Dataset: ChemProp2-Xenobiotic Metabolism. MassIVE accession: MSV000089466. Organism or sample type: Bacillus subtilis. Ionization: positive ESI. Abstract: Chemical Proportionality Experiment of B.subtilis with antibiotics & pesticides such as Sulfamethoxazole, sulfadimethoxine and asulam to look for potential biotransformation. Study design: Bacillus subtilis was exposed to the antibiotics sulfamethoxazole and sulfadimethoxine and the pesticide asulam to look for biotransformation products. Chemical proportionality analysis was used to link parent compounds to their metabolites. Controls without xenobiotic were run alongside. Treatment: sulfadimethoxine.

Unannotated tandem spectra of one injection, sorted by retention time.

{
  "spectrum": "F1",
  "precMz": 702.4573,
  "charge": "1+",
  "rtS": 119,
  "mz_values": [74.097, 183.163, 217.759, 185.159, 147.186, 303.322, 398.332, 292.227, 343.293],
  "intensity_values": [100, 78, 26, 14, 11, 8, 5, 4, 4]
}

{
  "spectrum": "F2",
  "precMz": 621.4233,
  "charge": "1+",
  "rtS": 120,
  "mz_values": [74.097, 183.162, 185.159, 147.186],
  "intensity_values": [100, 54, 14, 10]
}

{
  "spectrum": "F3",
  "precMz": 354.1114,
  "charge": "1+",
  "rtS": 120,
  "mz_values": [287.105, 331.095, 285.089, 269.094, 303.100, 195.149, 283.075, 313.085, 199.016, 74.097, 354.110, 86.097, 243.043, 229.027],
  "intensity_values": [100, 93, 44, 29, 25, 24, 24, 22, 14, 11, 9, 9, 8, 8]
}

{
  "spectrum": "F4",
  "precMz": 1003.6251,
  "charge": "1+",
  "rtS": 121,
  "mz_values": [183.162, 74.097, 185.160, 403.292, 401.294, 147.186, 303.338, 292.228, 294.226, 117.119, 745.937, 417.047, 107.030],
  "intensity_values": [100, 64, 31, 28, 26, 13, 9, 7, 6, 5, 4, 4, 4]
}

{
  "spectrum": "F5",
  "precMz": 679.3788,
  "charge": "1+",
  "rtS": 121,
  "mz_values": [132.055, 74.097, 134.052, 183.162, 205.145, 241.120, 350.186, 185.159, 96.079, 352.183, 243.119, 147.185, 377.015],
  "intensity_values": [100, 69, 23, 18, 16, 12, 11, 9, 8, 7, 6, 4, 4]
}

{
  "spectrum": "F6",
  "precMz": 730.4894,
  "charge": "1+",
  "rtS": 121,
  "mz_values": [74.097, 183.162, 185.159, 147.186, 292.229, 401.293, 294.226, 403.291],
  "intensity_values": [100, 85, 17, 13, 4, 2, 2, 2]
}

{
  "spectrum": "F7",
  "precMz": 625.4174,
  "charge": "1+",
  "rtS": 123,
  "mz_values": [74.097, 185.159, 183.162, 147.186, 75.100],
  "intensity_values": [100, 31, 26, 9, 3]
}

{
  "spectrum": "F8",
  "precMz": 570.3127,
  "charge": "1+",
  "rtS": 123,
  "mz_values": [132.055, 74.097, 134.053, 96.079, 183.162, 205.143, 224.889, 241.119, 81.922],
  "intensity_values": [100, 68, 27, 15, 12, 11, 8, 7, 4]
}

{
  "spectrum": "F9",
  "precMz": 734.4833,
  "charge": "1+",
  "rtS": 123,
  "mz_values": [74.097, 183.162, 185.159, 147.186, 294.226, 184.166, 75.100, 403.289],
  "intensity_values": [100, 48, 45, 14, 4, 3, 3, 2]
}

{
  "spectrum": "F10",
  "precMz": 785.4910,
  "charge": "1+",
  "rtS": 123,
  "mz_values": [74.097, 183.163, 185.159, 147.186, 403.292, 623.721, 522.861, 401.295, 294.223, 681.184, 139.820, 75.034, 698.520, 70.090],
  "intensity_values": [100, 90, 38, 17, 10, 7, 6, 5, 5, 5, 4, 4, 4, 4]
}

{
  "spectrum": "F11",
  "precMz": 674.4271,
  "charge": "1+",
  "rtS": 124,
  "mz_values": [74.097, 183.162, 185.159, 147.186, 220.107, 220.082, 292.228, 381.093, 171.085, 460.229],
  "intensity_values": [100, 82, 14, 14, 6, 5, 5, 3, 3, 3]
}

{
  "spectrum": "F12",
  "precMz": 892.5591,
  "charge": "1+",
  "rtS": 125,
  "mz_values": [183.162, 74.097, 401.294, 185.160, 147.186, 403.291, 292.228, 303.353, 303.315, 294.224, 425.371],
  "intensity_values": [100, 79, 28, 15, 13, 13, 9, 4, 3, 3, 2]
}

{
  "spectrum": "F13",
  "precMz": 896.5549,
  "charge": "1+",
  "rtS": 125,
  "mz_values": [183.162, 74.097, 185.159, 403.291, 147.185, 405.289, 401.294, 294.225, 292.226, 249.802, 699.431, 578.013, 227.187],
  "intensity_values": [100, 99, 55, 24, 19, 12, 9, 7, 4, 4, 4, 4, 3]
}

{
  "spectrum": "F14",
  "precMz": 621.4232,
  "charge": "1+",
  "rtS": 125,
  "mz_values": [74.097, 183.162, 185.159, 147.186, 356.069],
  "intensity_values": [100, 57, 13, 10, 4]
}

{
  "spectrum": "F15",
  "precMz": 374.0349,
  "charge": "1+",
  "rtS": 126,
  "mz_values": [356.069, 130.065, 374.035, 338.057, 333.029, 315.064, 265.048, 74.097, 247.038, 209.001, 333.072],
  "intensity_values": [100, 71, 46, 6, 6, 5, 5, 4, 4, 4, 2]
}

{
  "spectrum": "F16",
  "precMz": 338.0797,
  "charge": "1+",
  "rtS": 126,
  "mz_values": [265.048, 247.038, 315.064, 198.092, 226.087, 303.065, 285.053, 229.028, 201.032, 333.075, 179.118, 220.179, 193.097, 176.037],
  "intensity_values": [100, 96, 49, 27, 21, 19, 19, 14, 14, 12, 11, 11, 10, 8]
}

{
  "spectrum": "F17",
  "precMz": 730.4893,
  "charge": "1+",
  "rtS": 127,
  "mz_values": [74.097, 183.162, 185.159, 147.186, 292.228, 401.292, 403.291],
  "intensity_values": [100, 90, 17, 15, 4, 2, 2]
}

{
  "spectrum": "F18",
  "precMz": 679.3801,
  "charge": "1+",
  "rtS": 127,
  "mz_values": [132.055, 74.097, 183.163, 134.053, 205.144, 241.120, 350.186, 352.182, 96.078, 243.118, 185.159, 75.100, 147.186, 195.238],
  "intensity_values": [100, 72, 23, 20, 17, 15, 10, 9, 9, 9, 7, 4, 4, 3]
}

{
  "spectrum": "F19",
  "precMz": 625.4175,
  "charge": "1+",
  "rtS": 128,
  "mz_values": [74.097, 185.159, 183.162, 147.186, 75.100, 184.166],
  "intensity_values": [100, 35, 24, 9, 3, 2]
}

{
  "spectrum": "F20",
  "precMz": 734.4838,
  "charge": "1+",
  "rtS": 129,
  "mz_values": [74.097, 183.162, 185.159, 147.186, 294.226, 184.166, 75.100, 403.292],
  "intensity_values": [100, 56, 55, 14, 3, 3, 2, 2]
}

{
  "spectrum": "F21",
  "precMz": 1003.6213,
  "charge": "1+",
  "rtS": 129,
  "mz_values": [183.162, 74.097, 185.159, 403.292, 401.295, 147.185, 217.778, 217.752, 292.227, 303.321, 405.288, 78.936, 174.144, 75.014],
  "intensity_values": [100, 53, 29, 26, 26, 12, 11, 9, 6, 5, 4, 3, 3, 3]
}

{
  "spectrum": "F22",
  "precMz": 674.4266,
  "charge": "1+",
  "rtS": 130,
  "mz_values": [74.097, 183.162, 185.159, 147.186, 292.228, 223.259, 223.238, 186.814, 543.828, 636.358, 52.901, 646.928, 109.927, 62.945],
  "intensity_values": [100, 81, 13, 12, 5, 4, 3, 3, 3, 3, 3, 3, 3, 2]
}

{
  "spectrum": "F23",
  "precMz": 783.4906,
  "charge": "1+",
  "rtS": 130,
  "mz_values": [74.097, 183.162, 185.159, 147.186, 401.293, 403.289, 292.228, 133.130, 59.037, 60.086, 127.907],
  "intensity_values": [100, 97, 21, 16, 14, 10, 8, 4, 4, 3, 3]
}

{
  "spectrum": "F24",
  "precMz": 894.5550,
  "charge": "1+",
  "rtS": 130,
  "mz_values": [183.162, 74.097, 185.160, 403.290, 147.186, 401.295, 292.229, 405.287, 294.224, 219.875, 219.853],
  "intensity_values": [100, 76, 31, 23, 16, 15, 7, 5, 4, 4, 2]
}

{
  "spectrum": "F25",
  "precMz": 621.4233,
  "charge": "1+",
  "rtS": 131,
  "mz_values": [74.097, 183.162, 185.159, 147.186],
  "intensity_values": [100, 51, 13, 10]
}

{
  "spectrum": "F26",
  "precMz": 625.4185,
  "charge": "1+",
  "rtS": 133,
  "mz_values": [74.097, 185.159, 183.162, 147.186, 75.100],
  "intensity_values": [100, 37, 29, 10, 2]
}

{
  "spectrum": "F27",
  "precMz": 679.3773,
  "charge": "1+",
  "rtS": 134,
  "mz_values": [132.055, 74.097, 183.162, 134.052, 205.144, 241.121, 96.079, 350.186, 243.118, 185.161, 352.184, 147.186, 556.642, 305.123],
  "intensity_values": [100, 64, 21, 16, 16, 15, 9, 8, 8, 7, 6, 5, 4, 3]
}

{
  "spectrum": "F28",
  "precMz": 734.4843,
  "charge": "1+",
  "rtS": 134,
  "mz_values": [74.097, 183.162, 185.159, 147.186, 184.166, 294.225, 75.101, 405.291],
  "intensity_values": [100, 50, 47, 15, 4, 4, 3, 2]
}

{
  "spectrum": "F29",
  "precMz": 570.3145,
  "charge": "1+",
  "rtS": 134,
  "mz_values": [132.055, 74.097, 134.052, 96.079, 183.163, 205.144, 303.320, 241.120, 161.975, 288.046, 243.293, 309.359, 292.022],
  "intensity_values": [100, 72, 24, 10, 10, 9, 8, 5, 4, 4, 4, 4, 4]
}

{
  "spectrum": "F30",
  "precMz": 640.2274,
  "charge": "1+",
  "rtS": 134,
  "mz_values": [74.097, 219.209, 183.162, 327.138, 311.033, 147.186, 285.204, 565.085, 253.845],
  "intensity_values": [100, 19, 11, 5, 5, 5, 5, 4, 4]
}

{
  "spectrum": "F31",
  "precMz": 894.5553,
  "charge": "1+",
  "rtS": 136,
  "mz_values": [183.162, 74.097, 185.159, 403.292, 401.294, 147.186, 292.228, 294.224, 405.287],
  "intensity_values": [100, 87, 32, 24, 18, 15, 9, 6, 5]
}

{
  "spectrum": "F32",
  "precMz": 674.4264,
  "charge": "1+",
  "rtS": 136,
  "mz_values": [74.097, 183.162, 185.159, 147.185, 294.228, 137.821, 120.919, 382.250],
  "intensity_values": [100, 90, 18, 11, 3, 3, 3, 3]
}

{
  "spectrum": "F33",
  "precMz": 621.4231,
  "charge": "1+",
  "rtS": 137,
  "mz_values": [74.097, 183.162, 185.159, 147.186],
  "intensity_values": [100, 53, 13, 10]
}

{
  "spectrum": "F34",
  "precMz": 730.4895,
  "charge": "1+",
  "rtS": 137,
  "mz_values": [74.097, 183.162, 185.159, 147.186, 292.229, 403.292, 401.296, 294.225],
  "intensity_values": [100, 89, 17, 13, 5, 2, 2, 2]
}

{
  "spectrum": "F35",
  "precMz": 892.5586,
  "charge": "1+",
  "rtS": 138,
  "mz_values": [183.162, 74.097, 401.294, 403.293, 185.160, 147.186, 292.227, 294.226],
  "intensity_values": [100, 68, 24, 17, 14, 14, 8, 2]
}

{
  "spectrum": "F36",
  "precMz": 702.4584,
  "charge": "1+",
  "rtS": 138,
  "mz_values": [74.097, 183.163, 185.159, 147.186, 119.031, 95.100, 669.339, 75.876],
  "intensity_values": [100, 80, 20, 14, 5, 5, 5, 4]
}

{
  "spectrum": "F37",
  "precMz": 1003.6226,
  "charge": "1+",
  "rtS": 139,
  "mz_values": [183.162, 74.097, 403.292, 185.160, 401.294, 147.185, 303.327, 405.290, 292.225, 123.153, 579.711, 828.287, 294.221, 467.814],
  "intensity_values": [100, 55, 26, 22, 22, 14, 6, 5, 5, 4, 4, 3, 3, 3]
}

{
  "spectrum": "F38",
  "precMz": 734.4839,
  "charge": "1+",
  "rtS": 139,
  "mz_values": [74.097, 183.162, 185.159, 147.186, 184.166, 294.225, 403.293, 75.100],
  "intensity_values": [100, 52, 52, 14, 4, 4, 2, 2]
}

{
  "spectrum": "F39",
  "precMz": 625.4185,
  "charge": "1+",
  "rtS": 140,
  "mz_values": [74.097, 185.159, 183.163, 147.186, 75.100, 184.166],
  "intensity_values": [100, 34, 25, 10, 3, 2]
}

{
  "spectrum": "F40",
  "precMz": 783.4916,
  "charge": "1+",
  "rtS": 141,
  "mz_values": [183.163, 74.097, 185.159, 147.185, 401.292, 403.292, 292.229, 112.842],
  "intensity_values": [100, 92, 18, 14, 9, 8, 7, 4]
}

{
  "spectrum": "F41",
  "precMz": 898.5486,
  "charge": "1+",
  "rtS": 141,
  "mz_values": [74.097, 183.163, 185.159, 147.186, 403.290, 405.285, 294.226, 292.228, 241.118, 199.858],
  "intensity_values": [100, 75, 68, 21, 18, 13, 8, 7, 5, 4]
}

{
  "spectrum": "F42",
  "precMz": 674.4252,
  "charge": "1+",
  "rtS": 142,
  "mz_values": [74.097, 183.162, 147.186, 185.159, 221.105, 292.228, 551.117, 456.792, 137.072, 585.490, 365.058, 406.489],
  "intensity_values": [100, 92, 19, 19, 7, 4, 3, 3, 3, 3, 3, 3]
}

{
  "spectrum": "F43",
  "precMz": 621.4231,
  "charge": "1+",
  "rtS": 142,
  "mz_values": [74.097, 183.162, 185.159, 147.186],
  "intensity_values": [100, 53, 13, 10]
}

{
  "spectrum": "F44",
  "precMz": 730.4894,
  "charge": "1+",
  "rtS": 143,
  "mz_values": [74.097, 183.162, 185.159, 147.186, 292.228, 294.225, 403.292],
  "intensity_values": [100, 84, 17, 14, 4, 2, 2]
}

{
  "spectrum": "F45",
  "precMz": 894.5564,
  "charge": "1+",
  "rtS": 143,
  "mz_values": [183.162, 74.097, 185.159, 403.292, 147.186, 401.294, 294.225, 292.228, 405.288, 184.165],
  "intensity_values": [100, 78, 32, 23, 19, 15, 6, 6, 4, 3]
}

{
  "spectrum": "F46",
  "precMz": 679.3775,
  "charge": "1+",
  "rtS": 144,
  "mz_values": [132.055, 74.097, 183.163, 134.052, 205.144, 241.121, 352.185, 96.079, 185.159, 350.188, 303.335, 243.118, 147.185, 207.144],
  "intensity_values": [100, 65, 25, 20, 14, 12, 9, 9, 9, 8, 7, 6, 5, 4]
}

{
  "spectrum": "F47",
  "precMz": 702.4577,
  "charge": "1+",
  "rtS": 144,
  "mz_values": [74.097, 183.163, 185.160, 147.186, 292.227, 232.734, 57.929, 71.081],
  "intensity_values": [100, 78, 15, 12, 7, 5, 4, 4]
}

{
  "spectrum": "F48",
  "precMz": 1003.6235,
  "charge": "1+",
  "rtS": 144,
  "mz_values": [183.162, 74.097, 403.291, 185.160, 401.292, 220.975, 147.186, 405.288, 292.228, 294.223, 612.998, 555.562, 667.799, 179.822],
  "intensity_values": [100, 69, 33, 25, 23, 14, 13, 7, 7, 5, 4, 4, 4, 4]
}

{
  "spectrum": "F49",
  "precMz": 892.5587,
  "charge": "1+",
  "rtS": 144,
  "mz_values": [183.163, 74.097, 401.294, 403.291, 147.186, 185.159, 292.229, 219.226],
  "intensity_values": [100, 63, 24, 16, 15, 12, 8, 5]
}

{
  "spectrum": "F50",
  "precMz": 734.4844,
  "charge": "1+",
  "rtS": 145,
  "mz_values": [74.097, 183.163, 185.159, 147.186, 294.225, 184.166, 75.101, 403.291],
  "intensity_values": [100, 53, 46, 15, 3, 3, 3, 2]
}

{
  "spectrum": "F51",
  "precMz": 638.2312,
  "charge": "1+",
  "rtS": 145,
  "mz_values": [74.097, 183.162, 303.331, 309.036, 57.070, 268.189, 58.058],
  "intensity_values": [100, 12, 6, 4, 3, 3, 3]
}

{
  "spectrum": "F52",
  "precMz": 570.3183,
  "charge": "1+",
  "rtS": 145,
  "mz_values": [132.055, 74.097, 134.052, 205.144, 96.079, 183.163, 241.121, 396.717, 442.032, 244.999, 355.298, 130.918, 555.260],
  "intensity_values": [100, 69, 24, 12, 11, 10, 6, 4, 4, 4, 4, 4, 4]
}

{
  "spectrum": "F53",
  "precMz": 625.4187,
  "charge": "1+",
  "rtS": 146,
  "mz_values": [74.097, 185.159, 183.162, 147.185, 75.101],
  "intensity_values": [100, 34, 23, 9, 3]
}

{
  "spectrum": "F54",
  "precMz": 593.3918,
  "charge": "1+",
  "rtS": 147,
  "mz_values": [74.097, 183.163, 185.159, 147.186, 432.062, 146.852, 262.258, 493.917, 155.130, 535.174],
  "intensity_values": [100, 38, 10, 10, 6, 6, 6, 5, 5, 5]
}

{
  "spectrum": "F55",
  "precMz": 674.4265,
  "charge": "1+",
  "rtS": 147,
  "mz_values": [74.097, 183.162, 185.159, 147.186, 220.082, 401.294, 492.094, 117.068, 56.059, 129.976, 113.129],
  "intensity_values": [100, 93, 20, 14, 9, 4, 3, 3, 2, 2, 2]
}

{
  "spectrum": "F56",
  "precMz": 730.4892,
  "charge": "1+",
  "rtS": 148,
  "mz_values": [74.097, 183.162, 185.159, 147.186, 292.228, 403.291, 401.294, 294.225],
  "intensity_values": [100, 85, 16, 14, 4, 2, 2, 2]
}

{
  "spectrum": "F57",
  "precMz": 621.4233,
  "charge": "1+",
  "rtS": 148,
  "mz_values": [74.097, 183.162, 185.159, 147.186],
  "intensity_values": [100, 52, 14, 10]
}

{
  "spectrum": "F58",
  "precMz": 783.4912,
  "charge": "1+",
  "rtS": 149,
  "mz_values": [183.162, 74.097, 147.185, 185.159, 401.293, 292.227, 403.289, 549.489, 288.855],
  "intensity_values": [100, 92, 16, 13, 8, 8, 7, 3, 3]
}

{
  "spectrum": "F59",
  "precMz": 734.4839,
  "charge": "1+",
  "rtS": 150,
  "mz_values": [74.097, 183.162, 185.159, 147.186, 294.225, 184.166, 403.288, 75.100],
  "intensity_values": [100, 50, 49, 12, 3, 3, 2, 2]
}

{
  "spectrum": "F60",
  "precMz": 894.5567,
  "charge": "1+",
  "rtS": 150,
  "mz_values": [183.162, 74.097, 185.159, 403.291, 147.186, 401.294, 294.225, 292.227, 184.166, 405.290],
  "intensity_values": [100, 82, 30, 22, 19, 11, 5, 5, 3, 3]
}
